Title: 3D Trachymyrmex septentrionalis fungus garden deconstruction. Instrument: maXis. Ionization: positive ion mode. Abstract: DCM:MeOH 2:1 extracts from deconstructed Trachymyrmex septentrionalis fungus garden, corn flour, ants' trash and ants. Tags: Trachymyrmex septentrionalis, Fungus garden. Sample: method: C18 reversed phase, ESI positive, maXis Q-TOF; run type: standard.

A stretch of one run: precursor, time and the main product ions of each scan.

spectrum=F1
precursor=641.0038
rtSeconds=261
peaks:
314.877 [0.042] / 328.973 [0.036] / 350.187 [0.035] /
537.973 [0.034] / 538.007 [0.036] / 540.003 [0.033] /
541.001 [0.033] / 583.015 [0.035] / 602.024 [1.000] /
603.027 [0.099] / 604.030 [0.047] / 619.975 [0.040] /
631.016 [0.052] / 640.998 [0.086]
$$$$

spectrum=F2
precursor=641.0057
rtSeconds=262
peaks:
123.998 [0.038] / 298.159 [0.034] / 455.997 [0.048] /
540.004 [0.048] / 562.012 [0.047] / 582.028 [0.038] /
602.025 [1.000] / 602.972 [0.038] / 603.018 [0.180] /
604.014 [0.056] / 617.978 [0.035] / 620.088 [0.034] /
622.030 [0.048] / 641.001 [0.118]
$$$$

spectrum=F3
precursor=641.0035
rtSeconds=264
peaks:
95.014 [0.042] / 303.055 [0.037] / 311.040 [0.042] /
353.051 [0.040] / 436.980 [0.038] / 478.006 [0.068] /
478.994 [0.041] / 520.005 [0.049] / 541.000 [0.067] /
582.017 [0.050] / 601.921 [0.036] / 602.023 [1.000] /
603.031 [0.169] / 622.042 [0.047]
$$$$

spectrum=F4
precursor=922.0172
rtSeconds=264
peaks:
178.888 [0.043] / 272.165 [0.039] / 299.160 [0.036] /
300.172 [0.043] / 301.138 [0.105] / 301.182 [0.044] /
523.482 [0.054] / 582.009 [0.046] / 622.031 [0.076] /
644.048 [0.036] / 676.442 [0.038] / 677.999 [0.058] /
749.828 [0.059] / 922.009 [1.000]
$$$$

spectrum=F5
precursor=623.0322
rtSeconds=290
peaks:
289.943 [0.067] / 322.105 [0.422] / 331.953 [0.121] /
351.959 [0.091] / 393.971 [0.205] / 413.976 [0.142] /
415.972 [0.131] / 455.987 [0.201] / 475.994 [0.218] /
477.989 [0.399] / 540.006 [1.000] / 541.010 [0.119] /
558.017 [0.323] / 623.032 [0.988]
$$$$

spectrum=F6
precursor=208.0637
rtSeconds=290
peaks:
109.104 [0.738] / 138.986 [0.484] / 149.129 [0.492] /
156.979 [0.517] / 165.111 [0.672] / 166.098 [0.558] /
169.061 [0.467] / 181.156 [0.508] / 184.113 [0.623] /
185.067 [0.549] / 185.117 [1.000]
$$$$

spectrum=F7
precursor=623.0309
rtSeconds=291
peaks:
289.944 [0.075] / 331.953 [0.127] / 351.959 [0.093] /
393.970 [0.217] / 413.975 [0.163] / 415.971 [0.160] /
455.986 [0.221] / 457.983 [0.066] / 475.993 [0.248] /
477.989 [0.413] / 540.005 [1.000] / 541.008 [0.121] /
558.016 [0.361] / 623.031 [0.980]
$$$$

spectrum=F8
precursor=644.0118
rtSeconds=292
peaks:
137.057 [0.074] / 178.999 [0.077] / 248.925 [0.079] /
265.943 [0.084] / 415.968 [0.077] / 455.982 [0.070] /
517.995 [0.110] / 520.001 [0.075] / 540.007 [0.137] /
582.011 [0.124] / 583.993 [0.083] / 602.020 [0.571] /
603.020 [0.170] / 644.005 [1.000]
$$$$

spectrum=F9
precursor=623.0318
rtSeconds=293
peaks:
289.944 [0.069] / 331.955 [0.126] / 351.962 [0.092] /
393.971 [0.236] / 413.976 [0.153] / 415.973 [0.165] /
455.990 [0.223] / 457.985 [0.072] / 475.994 [0.249] /
477.992 [0.356] / 540.009 [1.000] / 541.012 [0.109] /
558.018 [0.359] / 623.037 [0.952]
$$$$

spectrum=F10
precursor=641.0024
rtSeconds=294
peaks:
348.910 [0.080] / 393.971 [0.088] / 407.984 [0.069] /
455.985 [0.079] / 499.790 [0.073] / 537.995 [0.076] /
542.992 [0.069] / 581.980 [0.076] / 582.029 [0.127] /
602.018 [1.000] / 603.029 [0.197] / 604.033 [0.084] /
637.975 [0.079] / 640.994 [0.164]
$$$$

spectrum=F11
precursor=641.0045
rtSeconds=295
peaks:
131.014 [0.050] / 181.080 [0.053] / 250.915 [0.050] /
268.050 [0.050] / 271.968 [0.056] / 302.017 [0.062] /
453.185 [0.045] / 518.006 [0.065] / 539.980 [0.056] /
582.019 [0.093] / 602.022 [1.000] / 603.022 [0.139] /
617.971 [0.047] / 641.001 [0.114]
$$$$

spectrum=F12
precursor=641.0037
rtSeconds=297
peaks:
171.107 [0.085] / 202.985 [0.068] / 290.988 [0.076] /
316.115 [0.071] / 383.076 [0.075] / 455.981 [0.086] /
469.186 [0.072] / 540.007 [0.073] / 541.000 [0.082] /
562.030 [0.072] / 602.023 [1.000] / 603.029 [0.138] /
639.169 [0.062] / 641.006 [0.285]
$$$$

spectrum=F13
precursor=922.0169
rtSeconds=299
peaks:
200.156 [0.070] / 205.034 [0.054] / 233.171 [0.056] /
259.896 [0.056] / 293.103 [0.054] / 301.080 [0.066] /
301.141 [0.219] / 330.910 [0.054] / 340.900 [0.054] /
419.051 [0.054] / 622.015 [0.085] / 708.007 [0.055] /
744.574 [0.057] / 922.017 [1.000]
$$$$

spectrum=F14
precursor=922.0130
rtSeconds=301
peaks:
172.057 [0.052] / 245.110 [0.056] / 249.184 [0.046] /
277.213 [0.051] / 290.066 [0.056] / 301.145 [0.106] /
302.150 [0.051] / 508.720 [0.051] / 515.168 [0.053] /
588.838 [0.048] / 642.965 [0.046] / 701.037 [0.052] /
922.011 [1.000]
$$$$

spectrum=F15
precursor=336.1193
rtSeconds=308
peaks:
108.062 [0.081] / 145.050 [0.059] / 155.013 [0.076] /
161.105 [0.051] / 168.017 [0.056] / 202.106 [0.151] /
234.990 [0.048] / 235.092 [0.063] / 308.088 [0.127] /
311.193 [0.054] / 331.213 [0.156] / 332.219 [0.050] /
336.121 [1.000]
$$$$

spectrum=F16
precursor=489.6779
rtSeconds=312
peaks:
268.098 [0.086] / 286.106 [0.023] / 314.088 [0.105] /
319.098 [0.083] / 328.102 [0.333] / 329.106 [0.034] /
333.113 [0.393] / 334.110 [0.049] / 342.119 [1.000] /
343.122 [0.099] / 388.106 [0.036] / 489.685 [0.104]
$$$$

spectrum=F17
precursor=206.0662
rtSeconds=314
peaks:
103.007 [0.151] / 133.056 [0.157] / 142.984 [0.202] /
148.086 [0.174] / 156.091 [0.151] / 171.083 [0.171] /
174.008 [0.179] / 184.115 [1.000] / 195.044 [0.188] /
200.994 [0.285] / 201.052 [0.162]
$$$$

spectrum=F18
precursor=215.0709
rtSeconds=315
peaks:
111.045 [0.806] / 120.980 [0.592] / 123.023 [0.680] /
127.062 [0.544] / 139.028 [0.563] / 163.059 [0.709] /
165.031 [0.544] / 177.043 [0.602] / 183.017 [0.563] /
184.105 [1.000] / 187.102 [0.757] / 188.110 [0.651] /
190.122 [0.621] / 213.112 [0.912]
$$$$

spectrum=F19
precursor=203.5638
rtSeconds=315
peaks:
132.086 [0.643] / 144.090 [0.608] / 148.072 [0.478] /
167.089 [0.469] / 184.112 [1.000] / 186.130 [0.660]
$$$$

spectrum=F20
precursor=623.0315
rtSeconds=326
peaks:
289.943 [0.086] / 331.956 [0.153] / 351.960 [0.102] /
393.970 [0.241] / 413.977 [0.161] / 415.973 [0.130] /
455.988 [0.216] / 457.983 [0.073] / 475.995 [0.251] /
477.990 [0.421] / 540.008 [1.000] / 541.011 [0.126] /
558.019 [0.362] / 623.034 [0.900]
$$$$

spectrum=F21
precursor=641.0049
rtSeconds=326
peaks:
245.041 [0.109] / 347.991 [0.118] / 349.016 [0.112] /
352.954 [0.118] / 360.885 [0.114] / 393.971 [0.101] /
454.853 [0.105] / 518.012 [0.180] / 519.067 [0.099] /
602.031 [1.000] / 602.974 [0.107] / 603.026 [0.266]
$$$$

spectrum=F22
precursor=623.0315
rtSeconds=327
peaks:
289.943 [0.072] / 331.954 [0.112] / 351.960 [0.078] /
393.969 [0.209] / 413.973 [0.157] / 415.968 [0.152] /
455.984 [0.167] / 457.975 [0.060] / 475.987 [0.213] /
477.985 [0.350] / 539.999 [0.904] / 541.006 [0.103] /
558.009 [0.326] / 623.023 [1.000]
$$$$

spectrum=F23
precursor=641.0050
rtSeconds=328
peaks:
237.035 [0.084] / 311.124 [0.083] / 362.847 [0.102] /
377.261 [0.101] / 455.992 [0.110] / 504.907 [0.076] /
517.982 [0.093] / 541.442 [0.083] / 582.012 [0.123] /
591.013 [0.076] / 602.021 [1.000] / 603.042 [0.153]
$$$$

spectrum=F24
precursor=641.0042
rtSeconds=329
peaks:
143.117 [0.133] / 179.019 [0.139] / 227.138 [0.179] /
373.122 [0.152] / 375.061 [0.133] / 460.118 [0.129] /
469.886 [0.114] / 582.017 [0.137] / 602.021 [1.000] /
603.024 [0.339] / 604.000 [0.131] / 613.614 [0.133] /
637.973 [0.133] / 640.996 [0.116]
$$$$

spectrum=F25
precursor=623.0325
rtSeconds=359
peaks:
289.945 [0.082] / 331.954 [0.129] / 351.959 [0.100] /
393.971 [0.228] / 413.977 [0.157] / 415.975 [0.146] /
455.989 [0.213] / 457.984 [0.072] / 475.994 [0.245] /
477.989 [0.386] / 540.007 [1.000] / 541.010 [0.117] /
558.017 [0.292] / 623.034 [0.913]
$$$$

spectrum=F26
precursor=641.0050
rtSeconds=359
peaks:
175.030 [0.167] / 190.991 [0.189] / 220.981 [0.164] /
225.870 [0.167] / 258.173 [0.186] / 304.985 [0.167] /
313.280 [0.155] / 333.995 [0.198] / 381.865 [0.161] /
476.979 [0.153] / 478.990 [0.172] / 602.023 [1.000] /
603.010 [0.161] / 641.000 [0.410]
$$$$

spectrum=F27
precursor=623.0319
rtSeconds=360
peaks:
287.948 [0.057] / 289.945 [0.056] / 331.953 [0.096] /
351.960 [0.073] / 393.970 [0.220] / 413.976 [0.150] /
415.972 [0.136] / 455.988 [0.193] / 475.993 [0.227] /
477.989 [0.402] / 540.005 [1.000] / 541.007 [0.113] /
558.016 [0.343] / 623.030 [0.958]
$$$$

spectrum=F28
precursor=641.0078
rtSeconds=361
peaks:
321.161 [0.105] / 323.188 [0.103] / 353.191 [0.121] /
537.996 [0.136] / 550.345 [0.153] / 592.535 [0.157] /
601.946 [0.103] / 602.027 [1.000] / 603.030 [0.201] /
640.999 [0.105]
$$$$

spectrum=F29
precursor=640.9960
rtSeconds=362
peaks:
151.978 [0.208] / 183.033 [0.168] / 184.075 [0.153] /
248.924 [0.192] / 310.862 [0.224] / 340.167 [0.140] /
391.917 [0.176] / 418.003 [0.163] / 489.875 [0.161] /
553.369 [0.142] / 561.439 [0.179] / 562.005 [0.213] /
602.022 [1.000] / 603.021 [0.400]
$$$$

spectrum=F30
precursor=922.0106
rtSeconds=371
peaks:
126.944 [0.053] / 166.092 [0.053] / 210.110 [0.056] /
211.089 [0.055] / 245.002 [0.066] / 255.129 [0.092] /
419.176 [0.061] / 426.252 [0.058] / 427.992 [0.055] /
685.029 [0.083] / 922.005 [1.000]
$$$$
